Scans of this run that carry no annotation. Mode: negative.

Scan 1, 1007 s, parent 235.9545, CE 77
peak_mz	RelativeIntensity
59.0141	100
61.9887	48
81.9321	48

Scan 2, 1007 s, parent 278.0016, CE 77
peak_mz	RelativeIntensity
61.9886	100
78.9145	83
102.3050	84
261.4576	90

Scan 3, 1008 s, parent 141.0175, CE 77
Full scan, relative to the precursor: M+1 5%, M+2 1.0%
peak_mz	RelativeIntensity
59.0141	100

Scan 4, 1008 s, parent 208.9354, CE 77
peak_mz	RelativeIntensity
51.8884	85
53.1603	75
56.9683	78
71.1004	71
81.2308	85
139.7825	76
140.7220	97
154.9486	100
180.5388	75

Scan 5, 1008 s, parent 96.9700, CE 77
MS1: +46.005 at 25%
peak_mz	RelativeIntensity
78.9594	100
96.9702	33

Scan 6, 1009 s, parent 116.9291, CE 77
peak_mz	RelativeIntensity
71.0215	1
73.0298	4
99.9263	34
116.9291	100

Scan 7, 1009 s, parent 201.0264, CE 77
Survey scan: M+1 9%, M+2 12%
peak_mz	RelativeIntensity
57.6829	6
59.0141	100
64.3626	7
140.4261	7
149.7361	6
157.0372	10
201.0261	8

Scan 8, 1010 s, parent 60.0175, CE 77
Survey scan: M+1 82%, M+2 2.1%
peak_mz	RelativeIntensity
60.0175	100

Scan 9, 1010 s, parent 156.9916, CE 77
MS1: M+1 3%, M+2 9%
peak_mz	RelativeIntensity
59.0142	100

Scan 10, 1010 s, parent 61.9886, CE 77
peak_mz	RelativeIntensity
45.9937	7
61.9887	100

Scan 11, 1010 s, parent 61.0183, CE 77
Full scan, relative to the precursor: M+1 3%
peak_mz	RelativeIntensity
41.9048	1
61.0183	100

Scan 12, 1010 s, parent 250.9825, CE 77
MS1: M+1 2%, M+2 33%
peak_mz	RelativeIntensity
59.2040	82
71.6930	87
72.2369	90
87.6791	81
92.8202	75
145.7658	73
196.9962	100

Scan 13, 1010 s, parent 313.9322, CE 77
peak_mz	RelativeIntensity
54.8189	6
54.9178	6
61.9887	100
62.1414	6
95.7654	6
109.7312	7
115.7544	7
119.8990	7
206.4249	6

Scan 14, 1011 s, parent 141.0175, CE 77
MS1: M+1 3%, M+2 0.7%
peak_mz	RelativeIntensity
59.0141	100

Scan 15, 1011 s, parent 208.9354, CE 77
peak_mz	RelativeIntensity
75.4556	72
154.9482	100

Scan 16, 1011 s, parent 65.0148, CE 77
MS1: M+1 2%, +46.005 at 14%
peak_mz	RelativeIntensity
65.0148	100

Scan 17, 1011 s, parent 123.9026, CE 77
peak_mz	RelativeIntensity
40.0560	5
94.0306	8
108.9122	5
110.9187	4
123.9026	100

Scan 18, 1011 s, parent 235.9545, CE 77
peak_mz	RelativeIntensity
51.4323	44
57.8116	46
59.0142	100
85.6483	46
118.8810	42
140.6926	43
163.2226	44

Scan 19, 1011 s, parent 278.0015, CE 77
peak_mz	RelativeIntensity
52.9813	44
60.9932	45
61.9887	100
83.9175	44
83.9371	42
88.0157	45
89.1083	45
95.9822	52
103.9589	43
153.1493	44
161.9171	42
166.0908	45
194.8866	44
269.8301	48

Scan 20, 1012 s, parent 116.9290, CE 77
peak_mz	RelativeIntensity
73.0297	3
99.9263	34
116.9291	100

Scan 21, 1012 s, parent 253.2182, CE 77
peak_mz	RelativeIntensity
112.8723	18
253.2195	100

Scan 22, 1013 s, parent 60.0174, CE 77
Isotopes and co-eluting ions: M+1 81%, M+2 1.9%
peak_mz	RelativeIntensity
59.0142	1
60.0175	100

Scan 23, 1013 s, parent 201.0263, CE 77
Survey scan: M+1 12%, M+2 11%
peak_mz	RelativeIntensity
55.0281	6
59.0141	100
172.9884	6
197.1315	6

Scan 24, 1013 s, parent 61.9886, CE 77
peak_mz	RelativeIntensity
45.9937	7
61.9887	100

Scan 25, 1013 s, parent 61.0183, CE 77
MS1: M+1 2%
peak_mz	RelativeIntensity
60.9932	1
61.0183	100

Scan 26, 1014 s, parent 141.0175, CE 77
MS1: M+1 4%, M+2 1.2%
peak_mz	RelativeIntensity
59.0141	100

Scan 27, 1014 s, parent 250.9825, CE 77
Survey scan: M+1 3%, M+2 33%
peak_mz	RelativeIntensity
80.1128	76
133.0925	95
196.9954	100
211.8470	78

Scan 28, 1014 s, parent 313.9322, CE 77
peak_mz	RelativeIntensity
61.9886	100
88.1862	9
94.0999	7
94.8011	9
96.6353	9
99.3406	9
112.4782	9
194.1308	9

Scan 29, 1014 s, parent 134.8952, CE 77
peak_mz	RelativeIntensity
71.2457	3
98.5406	3
99.9266	12
134.8952	100

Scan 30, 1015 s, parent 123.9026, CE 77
peak_mz	RelativeIntensity
41.0146	6
63.0828	5
94.0304	6
123.9027	100

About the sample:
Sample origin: Escherichia coli
MS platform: Thermo Orbitrap Exploris 240
Material: bacterial cell pellet
Time: 0 h
Dose: 4x MIC
Strain: clinical isolate
Project: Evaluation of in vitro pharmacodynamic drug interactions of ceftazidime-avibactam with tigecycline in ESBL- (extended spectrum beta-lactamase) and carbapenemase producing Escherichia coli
